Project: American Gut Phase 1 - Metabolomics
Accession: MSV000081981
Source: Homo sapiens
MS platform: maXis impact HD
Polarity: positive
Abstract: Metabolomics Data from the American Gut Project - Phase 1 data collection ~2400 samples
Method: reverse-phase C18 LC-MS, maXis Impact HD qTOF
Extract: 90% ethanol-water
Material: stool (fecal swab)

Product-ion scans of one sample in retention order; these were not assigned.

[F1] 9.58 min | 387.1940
<peaks>
122.0957,"58"
136.0392,"40"
273.1658,"35"
283.1562,"46"
325.2130,"46"
341.1937,"85"
385.2609,"56"
385.2931,"100"
</peaks>

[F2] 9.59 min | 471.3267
<peaks>
84.0414,"10"
117.1006,"8"
137.1312,"8"
174.1948,"10"
186.1141,"9"
205.1086,"9"
427.2773,"9"
468.5393,"12"
469.3463,"14"
471.3293,"100"
</peaks>

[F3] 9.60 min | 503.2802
<peaks>
159.9627,"9"
200.0706,"15"
221.1825,"9"
252.1765,"10"
399.2784,"8"
436.9930,"9"
458.2782,"11"
459.2900,"8"
501.3609,"15"
503.2842,"100"
</peaks>

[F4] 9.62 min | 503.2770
<peaks>
89.0457,"9"
303.2383,"6"
328.8116,"9"
399.2508,"6"
433.0062,"6"
457.2755,"7"
459.2753,"7"
485.3136,"6"
501.3348,"25"
503.2826,"100"
</peaks>

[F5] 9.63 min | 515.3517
<peaks>
144.0728,"8"
151.1270,"7"
177.9586,"8"
283.2689,"6"
305.0665,"7"
393.1242,"7"
498.4792,"6"
512.5058,"10"
513.4956,"6"
515.3531,"100"
</peaks>

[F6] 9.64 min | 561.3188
<peaks>
105.0489,"4"
124.0878,"7"
310.3179,"5"
473.2709,"4"
515.3262,"6"
558.3621,"6"
559.3814,"100"
559.4641,"4"
559.5126,"4"
561.3204,"47"
</peaks>

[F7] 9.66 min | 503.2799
<peaks>
117.0796,"8"
172.0090,"4"
209.1107,"6"
387.1697,"5"
426.3871,"5"
457.2825,"14"
500.3554,"5"
500.8675,"6"
501.3442,"9"
503.2816,"100"
</peaks>

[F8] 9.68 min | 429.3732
<peaks>
123.1148,"9"
163.1098,"10"
164.0837,"18"
165.0918,"71"
201.1242,"8"
205.1189,"18"
219.1384,"10"
411.3311,"8"
427.3037,"100"
429.3769,"68"
</peaks>

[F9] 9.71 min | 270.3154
<peaks>
85.1025,"7"
151.0945,"6"
156.0125,"5"
213.1324,"10"
235.2164,"10"
242.2192,"5"
270.3177,"100"
</peaks>

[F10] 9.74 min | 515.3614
<peaks>
232.9768,"8"
239.1323,"6"
267.1705,"6"
413.2537,"6"
455.0138,"9"
500.4516,"6"
508.3274,"5"
512.5351,"8"
513.3804,"11"
515.3558,"100"
</peaks>

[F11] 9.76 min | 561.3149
<peaks>
141.1079,"7"
176.1433,"7"
266.1063,"5"
282.2800,"20"
310.3110,"17"
363.1804,"5"
515.3164,"9"
516.3211,"12"
559.3835,"100"
559.5071,"11"
</peaks>

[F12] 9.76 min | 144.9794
<peaks>
103.9145,"4"
121.9666,"100"
122.9686,"5"
131.9619,"21"
133.9592,"5"
144.9823,"41"
</peaks>

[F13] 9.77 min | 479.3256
<peaks>
98.9840,"100"
113.1312,"6"
267.1690,"7"
311.2926,"7"
341.3145,"6"
395.2373,"5"
421.2473,"4"
431.3509,"6"
436.3704,"9"
479.3235,"47"
</peaks>

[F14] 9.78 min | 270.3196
<peaks>
87.1090,"7"
108.0586,"9"
162.0966,"7"
202.0004,"8"
224.2325,"8"
252.1870,"5"
268.2558,"6"
270.3170,"100"
</peaks>

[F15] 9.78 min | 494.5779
<peaks>
98.9829,"100"
233.8163,"67"
255.2749,"74"
269.8199,"63"
316.2371,"58"
339.2911,"72"
379.7802,"54"
399.8161,"74"
457.3506,"95"
459.4590,"72"
</peaks>

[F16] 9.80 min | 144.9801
<peaks>
90.9309,"5"
104.0468,"5"
104.9519,"4"
121.9673,"100"
122.9597,"4"
131.9614,"32"
144.9831,"37"
</peaks>

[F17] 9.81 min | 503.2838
<peaks>
168.0776,"4"
252.1271,"5"
279.2043,"4"
297.2101,"6"
318.3266,"5"
457.2821,"9"
500.4956,"6"
501.3368,"11"
501.3808,"4"
503.2801,"100"
</peaks>

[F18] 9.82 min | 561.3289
<peaks>
124.0370,"8"
171.1358,"8"
282.2754,"9"
458.2827,"8"
515.3163,"13"
516.3242,"8"
558.3718,"8"
559.3830,"99"
559.5212,"17"
561.3250,"100"
</peaks>

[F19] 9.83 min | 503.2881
<peaks>
168.0766,"4"
218.9434,"7"
390.9907,"6"
399.2325,"4"
443.3565,"3"
457.2822,"10"
500.3395,"5"
501.1825,"4"
501.3353,"14"
503.2820,"100"
</peaks>

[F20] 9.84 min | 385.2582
<peaks>
137.1363,"28"
322.3093,"15"
338.3439,"44"
341.1633,"20"
341.2034,"22"
341.8302,"19"
383.1690,"14"
383.2740,"33"
383.4335,"24"
385.2570,"100"
</peaks>

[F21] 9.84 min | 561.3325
<peaks>
90.0267,"8"
226.1163,"9"
255.2275,"7"
282.2760,"25"
310.3076,"21"
515.3229,"17"
559.3842,"98"
559.5121,"18"
559.5599,"9"
561.3380,"100"
</peaks>

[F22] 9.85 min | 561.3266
<peaks>
199.9187,"6"
227.2058,"5"
282.2771,"5"
298.8298,"5"
310.2791,"7"
310.3021,"6"
515.3154,"6"
559.3812,"87"
559.5106,"30"
561.3225,"100"
</peaks>

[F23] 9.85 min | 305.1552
<peaks>
111.1202,"7"
231.0878,"6"
303.1034,"12"
303.1383,"26"
305.1570,"100"
</peaks>

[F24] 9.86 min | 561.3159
<peaks>
124.0863,"4"
165.0986,"4"
282.2800,"11"
310.3233,"5"
515.3204,"7"
551.3625,"5"
559.3796,"100"
559.4311,"6"
559.5162,"16"
561.3223,"92"
</peaks>

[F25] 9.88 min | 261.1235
<peaks>
164.1072,"100"
189.0878,"68"
</peaks>

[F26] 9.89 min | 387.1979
<peaks>
141.1641,"5"
165.1170,"7"
241.1247,"6"
267.0314,"6"
285.1519,"5"
341.1908,"8"
385.2572,"14"
385.2882,"11"
387.2011,"100"
</peaks>

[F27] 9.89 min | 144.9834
<peaks>
121.9660,"100"
123.9086,"5"
131.9620,"21"
</peaks>

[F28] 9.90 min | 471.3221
<peaks>
137.1361,"7"
155.0837,"7"
225.1119,"6"
305.0720,"5"
407.2029,"5"
427.2654,"7"
452.4255,"6"
469.1389,"5"
469.3131,"14"
471.3276,"100"
</peaks>

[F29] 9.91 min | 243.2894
<peaks>
84.0870,"23"
85.1021,"73"
86.1060,"23"
118.0892,"15"
166.0601,"16"
184.2080,"23"
228.8949,"17"
243.2934,"100"
</peaks>

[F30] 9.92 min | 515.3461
<peaks>
84.0427,"67"
212.0362,"78"
217.1649,"43"
283.2656,"65"
342.3368,"43"
381.1894,"65"
442.2884,"78"
509.3298,"61"
512.5220,"43"
513.3618,"100"
</peaks>

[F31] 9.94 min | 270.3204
<peaks>
85.1041,"100"
99.1180,"31"
135.1157,"44"
166.9669,"52"
254.2508,"81"
</peaks>

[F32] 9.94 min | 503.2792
<peaks>
168.0771,"8"
234.1714,"4"
399.2386,"18"
400.2430,"10"
402.7525,"4"
411.1689,"6"
413.2803,"6"
415.2404,"5"
501.3360,"6"
503.2834,"100"
</peaks>

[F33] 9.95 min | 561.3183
<peaks>
85.1039,"11"
124.0872,"11"
210.1279,"6"
310.3106,"12"
311.2831,"8"
516.3379,"7"
517.3375,"7"
557.8688,"7"
559.3856,"100"
559.5292,"33"
</peaks>

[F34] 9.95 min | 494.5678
<peaks>
87.0406,"8"
116.9933,"8"
133.0899,"8"
267.1775,"8"
283.1855,"7"
333.1607,"6"
437.2349,"7"
476.4754,"10"
491.0485,"9"
494.5636,"100"
</peaks>

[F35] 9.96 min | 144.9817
<peaks>
121.9649,"100"
131.9637,"47"
132.9624,"5"
144.9808,"29"
</peaks>

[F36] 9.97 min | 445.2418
<peaks>
139.1483,"6"
191.8842,"6"
399.2325,"11"
400.2360,"13"
414.6758,"6"
440.7620,"5"
443.3114,"21"
443.3683,"6"
445.2417,"100"
</peaks>

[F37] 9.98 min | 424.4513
<peaks>
89.0608,"7"
187.0769,"7"
196.1317,"11"
273.2316,"5"
405.1713,"5"
407.3264,"5"
422.2763,"4"
422.3347,"5"
424.4545,"100"
</peaks>

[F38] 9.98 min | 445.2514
<peaks>
331.1260,"11"
341.1771,"12"
399.2364,"15"
404.9783,"14"
439.6779,"11"
443.2552,"16"
443.2955,"23"
443.3312,"100"
</peaks>

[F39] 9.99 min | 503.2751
<peaks>
149.0969,"37"
203.1723,"35"
244.1602,"32"
457.2787,"92"
458.2837,"33"
459.2768,"33"
500.3220,"33"
501.3359,"100"
501.3820,"54"
501.4223,"65"
</peaks>

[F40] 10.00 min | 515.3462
<peaks>
84.0449,"7"
96.9173,"5"
171.0590,"8"
275.2044,"5"
346.9629,"6"
512.5656,"6"
513.3481,"7"
513.4122,"6"
513.4966,"11"
515.3509,"100"
</peaks>

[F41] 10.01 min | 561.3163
<peaks>
266.2618,"4"
282.2810,"13"
310.2853,"5"
310.3162,"7"
477.0102,"6"
515.3008,"7"
559.2100,"6"
559.3833,"100"
559.5123,"12"
559.5343,"12"
</peaks>

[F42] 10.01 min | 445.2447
<peaks>
341.1832,"4"
342.1989,"5"
383.3252,"5"
399.2409,"15"
431.0790,"4"
440.8495,"4"
443.3028,"16"
443.3304,"21"
445.2405,"100"
</peaks>

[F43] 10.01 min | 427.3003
<peaks>
133.0887,"9"
173.1711,"8"
184.1293,"8"
190.8971,"7"
202.0515,"9"
233.1468,"8"
276.2082,"7"
386.9951,"8"
425.4288,"11"
427.2977,"100"
</peaks>

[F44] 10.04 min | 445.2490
<peaks>
135.0669,"12"
167.0744,"11"
225.0495,"13"
227.2075,"19"
227.2319,"11"
236.0660,"15"
399.2293,"29"
400.2418,"15"
443.2950,"60"
443.3348,"100"
</peaks>

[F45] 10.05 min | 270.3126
<peaks>
111.1140,"5"
227.2594,"5"
235.1142,"6"
254.2550,"14"
268.1888,"6"
270.3158,"100"
</peaks>

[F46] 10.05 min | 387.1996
<peaks>
87.0444,"6"
146.0010,"4"
253.1561,"6"
341.1912,"14"
342.1985,"4"
342.7731,"4"
385.2360,"6"
385.2694,"7"
387.2004,"100"
</peaks>

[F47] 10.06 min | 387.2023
<peaks>
168.0736,"6"
235.0290,"4"
341.1979,"14"
341.9980,"4"
342.1927,"7"
372.2216,"4"
385.1462,"5"
385.2574,"41"
385.2963,"8"
387.1988,"100"
</peaks>

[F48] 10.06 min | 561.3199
<peaks>
88.9967,"3"
126.0668,"3"
310.3114,"7"
320.2093,"3"
515.3204,"8"
559.3807,"62"
559.4662,"3"
559.5155,"22"
559.5673,"5"
561.3262,"100"
</peaks>

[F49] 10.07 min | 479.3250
<peaks>
95.0857,"12"
98.9854,"54"
124.9367,"11"
133.0839,"8"
180.1097,"9"
267.1721,"13"
268.1756,"9"
311.1335,"22"
421.1873,"13"
479.3239,"100"
</peaks>

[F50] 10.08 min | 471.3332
<peaks>
185.8943,"5"
187.0368,"5"
272.8917,"8"
397.9155,"7"
427.2523,"8"
432.9729,"5"
468.4244,"8"
469.3277,"7"
469.7652,"6"
471.3307,"100"
</peaks>

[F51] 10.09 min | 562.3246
<peaks>
267.0222,"15"
282.2794,"26"
310.3103,"17"
457.2745,"10"
503.2933,"11"
515.3173,"20"
559.3797,"100"
559.5144,"21"
559.8595,"11"
560.3895,"66"
</peaks>

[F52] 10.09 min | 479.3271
<peaks>
90.9765,"9"
98.9839,"42"
124.9367,"7"
216.9196,"6"
267.1777,"7"
435.3383,"7"
459.2680,"9"
477.3229,"10"
477.4081,"12"
479.3213,"100"
</peaks>

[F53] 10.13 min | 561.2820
<peaks>
125.0811,"5"
347.9377,"9"
356.1520,"5"
364.9646,"7"
409.8519,"7"
515.3238,"14"
519.2608,"6"
553.9344,"6"
559.3773,"100"
559.5247,"29"
</peaks>

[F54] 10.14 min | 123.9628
<peaks>
123.9631,"16"
124.0864,"100"
</peaks>

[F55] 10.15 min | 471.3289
<peaks>
104.9830,"4"
108.0898,"7"
232.2156,"6"
272.1227,"6"
394.2954,"5"
403.0684,"5"
425.3145,"6"
468.3260,"5"
468.4287,"7"
471.3282,"100"
</peaks>

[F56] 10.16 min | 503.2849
<peaks>
90.9810,"5"
184.8908,"4"
207.0992,"5"
437.2041,"5"
457.2835,"6"
464.3890,"4"
501.2958,"5"
501.3366,"6"
501.3854,"8"
503.2805,"100"
</peaks>

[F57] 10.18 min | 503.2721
<peaks>
169.0504,"53"
198.0849,"51"
222.9843,"44"
388.8170,"51"
400.2397,"45"
418.9767,"51"
457.2559,"100"
458.2787,"85"
501.3280,"71"
501.3695,"95"
</peaks>

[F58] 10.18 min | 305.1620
<peaks>
158.9621,"10"
178.0937,"11"
215.0082,"8"
219.0951,"8"
236.9940,"12"
262.8913,"9"
289.0925,"6"
303.1348,"15"
303.2028,"7"
305.1579,"100"
</peaks>

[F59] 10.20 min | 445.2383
<peaks>
151.0971,"4"
231.2111,"5"
243.1210,"6"
341.1953,"8"
353.2309,"6"
366.7284,"5"
399.2359,"18"
400.2543,"4"
443.3322,"24"
445.2381,"100"
</peaks>

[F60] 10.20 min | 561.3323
<peaks>
87.0451,"9"
291.2151,"6"
396.1981,"5"
437.2008,"5"
515.3141,"11"
516.3278,"7"
559.2161,"5"
559.3795,"91"
559.5248,"16"
561.3270,"100"
</peaks>

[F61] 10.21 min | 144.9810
<peaks>
121.9657,"100"
123.9740,"3"
131.9619,"31"
144.9818,"24"
</peaks>

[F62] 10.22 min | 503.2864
<peaks>
183.0656,"5"
226.1206,"4"
301.1344,"5"
303.0909,"6"
353.2428,"5"
457.3018,"6"
486.3836,"4"
498.0082,"4"
501.3396,"11"
503.2838,"100"
</peaks>

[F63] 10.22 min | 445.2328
<peaks>
177.0895,"30"
263.1983,"26"
311.1835,"22"
341.1925,"61"
353.2362,"23"
360.0382,"22"
400.2347,"20"
404.9809,"39"
443.2762,"56"
443.3350,"100"
</peaks>

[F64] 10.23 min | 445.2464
<peaks>
82.9425,"4"
140.9689,"6"
265.1575,"4"
282.0833,"4"
371.2361,"5"
399.2291,"14"
443.2558,"9"
443.2950,"16"
443.3346,"32"
445.2407,"100"
</peaks>

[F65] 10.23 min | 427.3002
<peaks>
119.0642,"10"
133.9803,"9"
170.1519,"9"
233.1495,"5"
259.8845,"8"
303.1798,"8"
386.9878,"5"
424.5064,"11"
425.4963,"8"
427.3043,"100"
</peaks>

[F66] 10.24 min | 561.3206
<peaks>
165.0918,"4"
243.1900,"6"
300.8867,"6"
310.3099,"7"
507.6094,"4"
515.3395,"5"
558.4659,"5"
559.3828,"99"
559.5146,"19"
561.3230,"100"
</peaks>

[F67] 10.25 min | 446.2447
<peaks>
149.0379,"27"
256.2612,"23"
383.9736,"23"
405.0049,"29"
434.8572,"38"
443.2487,"30"
443.2958,"39"
443.3323,"90"
444.3524,"50"
446.2425,"100"
</peaks>

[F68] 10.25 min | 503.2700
<peaks>
87.0435,"28"
158.0979,"23"
241.0996,"26"
291.0796,"38"
299.1458,"27"
330.1984,"23"
457.2912,"41"
464.9672,"40"
484.3531,"28"
501.3426,"100"
</peaks>

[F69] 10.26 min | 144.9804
<peaks>
121.9394,"3"
121.9654,"100"
131.9620,"23"
144.9812,"34"
</peaks>

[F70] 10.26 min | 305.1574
<peaks>
193.9340,"11"
280.8661,"10"
303.1387,"8"
303.1993,"6"
303.3171,"11"
305.1578,"100"
</peaks>

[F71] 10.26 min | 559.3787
<peaks>
87.0434,"4"
144.0767,"4"
203.1179,"5"
249.8638,"4"
321.2378,"4"
352.0049,"5"
515.3190,"10"
516.3275,"5"
521.2817,"7"
559.3804,"100"
</peaks>

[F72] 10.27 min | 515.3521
<peaks>
98.9759,"5"
107.0495,"7"
233.1754,"6"
427.2633,"5"
469.3028,"12"
469.3589,"9"
512.5025,"12"
513.3423,"9"
513.4951,"7"
515.3561,"100"
</peaks>

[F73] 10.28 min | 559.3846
<peaks>
87.0437,"29"
217.9912,"10"
242.2796,"7"
458.1277,"8"
515.3159,"18"
516.3341,"9"
542.4785,"8"
555.8526,"8"
557.3746,"11"
559.3788,"100"
</peaks>

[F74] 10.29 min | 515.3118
<peaks>
84.0439,"54"
164.9214,"46"
208.9555,"44"
283.2663,"72"
296.1954,"42"
341.6670,"68"
427.2670,"100"
470.3201,"63"
477.9810,"88"
489.8195,"46"
</peaks>

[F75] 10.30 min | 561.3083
<peaks>
299.3046,"6"
314.7228,"7"
412.2967,"10"
457.2721,"6"
503.3190,"6"
515.3161,"15"
559.3068,"8"
559.3356,"9"
559.3843,"100"
559.5295,"12"
</peaks>

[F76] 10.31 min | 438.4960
<peaks>
98.9843,"100"
116.9957,"19"
207.0252,"10"
213.1151,"8"
304.1339,"8"
376.0930,"15"
400.7828,"15"
435.3510,"8"
</peaks>

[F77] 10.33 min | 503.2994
<peaks>
168.0733,"32"
237.1446,"29"
399.2249,"28"
411.2482,"32"
411.2786,"41"
457.2779,"45"
458.2967,"37"
499.7087,"32"
501.3297,"100"
501.3749,"66"
</peaks>

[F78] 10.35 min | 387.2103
<peaks>
151.0209,"27"
322.3082,"16"
340.3421,"12"
341.1882,"31"
385.1977,"31"
385.2595,"100"
385.3057,"23"
385.3770,"14"
</peaks>

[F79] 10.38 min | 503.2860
<peaks>
80.9458,"5"
206.9670,"5"
337.9366,"4"
375.1738,"5"
412.2742,"4"
436.9860,"5"
457.2773,"9"
458.2790,"5"
459.2624,"5"
503.2838,"100"
</peaks>

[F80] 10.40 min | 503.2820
<peaks>
169.1643,"11"
255.2395,"6"
399.2447,"8"
400.2294,"10"
457.2575,"8"
457.2813,"10"
458.2854,"8"
500.3722,"8"
501.3813,"10"
503.2797,"100"
</peaks>

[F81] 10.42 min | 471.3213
<peaks>
216.9192,"6"
233.0975,"6"
331.0904,"5"
388.1398,"5"
427.2584,"4"
468.3150,"4"
468.3992,"11"
468.5533,"11"
469.3101,"8"
471.3273,"100"
</peaks>

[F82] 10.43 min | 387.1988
<peaks>
279.1535,"6"
284.1592,"6"
309.1741,"5"
329.1686,"9"
339.3455,"8"
341.1942,"17"
362.2216,"8"
385.2030,"6"
385.2562,"46"
387.1968,"100"
</peaks>

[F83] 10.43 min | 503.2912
<peaks>
239.1609,"41"
242.0856,"25"
249.0342,"25"
335.2225,"37"
399.2365,"100"
442.1371,"29"
457.2841,"59"
501.2973,"33"
501.3369,"91"
501.3739,"77"
</peaks>

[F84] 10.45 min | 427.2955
<peaks>
163.1122,"100"
184.0500,"76"
200.9973,"82"
340.9911,"82"
341.1990,"91"
373.1880,"76"
425.2976,"48"
</peaks>

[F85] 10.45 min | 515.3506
<peaks>
133.0871,"7"
171.1369,"6"
217.2007,"7"
243.2043,"7"
267.0435,"11"
412.2699,"7"
469.3366,"10"
475.8366,"6"
512.5007,"6"
515.3520,"100"
</peaks>

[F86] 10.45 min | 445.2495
<peaks>
149.0048,"39"
341.1859,"44"
357.1950,"20"
377.2750,"38"
399.2346,"72"
401.2481,"20"
429.0868,"24"
443.1598,"27"
443.3003,"100"
443.3352,"66"
</peaks>

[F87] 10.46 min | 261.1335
<peaks>
90.9801,"12"
118.8647,"10"
175.0744,"6"
261.1298,"100"
</peaks>

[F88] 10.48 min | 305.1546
<peaks>
149.1283,"100"
303.1009,"90"
303.1403,"90"
</peaks>

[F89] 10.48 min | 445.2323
<peaks>
97.1042,"47"
273.1674,"34"
275.0630,"26"
299.1406,"35"
341.1888,"25"
361.1413,"25"
399.2395,"46"
400.2294,"40"
443.3063,"66"
443.3300,"100"
</peaks>

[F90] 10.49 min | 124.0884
<peaks>
122.0254,"6"
124.0869,"100"
</peaks>

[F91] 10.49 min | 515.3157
<peaks>
256.2679,"73"
319.1348,"78"
405.0747,"62"
432.0340,"59"
467.9466,"73"
472.2996,"76"
479.3229,"81"
512.4981,"100"
512.8950,"84"
513.5363,"78"
</peaks>

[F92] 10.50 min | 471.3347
<peaks>
104.9861,"4"
210.0061,"4"
252.7985,"4"
350.1715,"5"
353.3298,"4"
441.3564,"4"
468.4115,"4"
468.5420,"6"
469.3512,"7"
471.3285,"100"
</peaks>

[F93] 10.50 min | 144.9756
<peaks>
103.9597,"3"
117.9796,"3"
121.9665,"100"
122.9661,"5"
131.9633,"17"
</peaks>

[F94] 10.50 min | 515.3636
<peaks>
259.1221,"79"
343.0891,"57"
477.8208,"68"
482.1953,"75"
495.2300,"68"
500.3056,"100"
512.5014,"93"
513.3118,"64"
513.3467,"79"
</peaks>
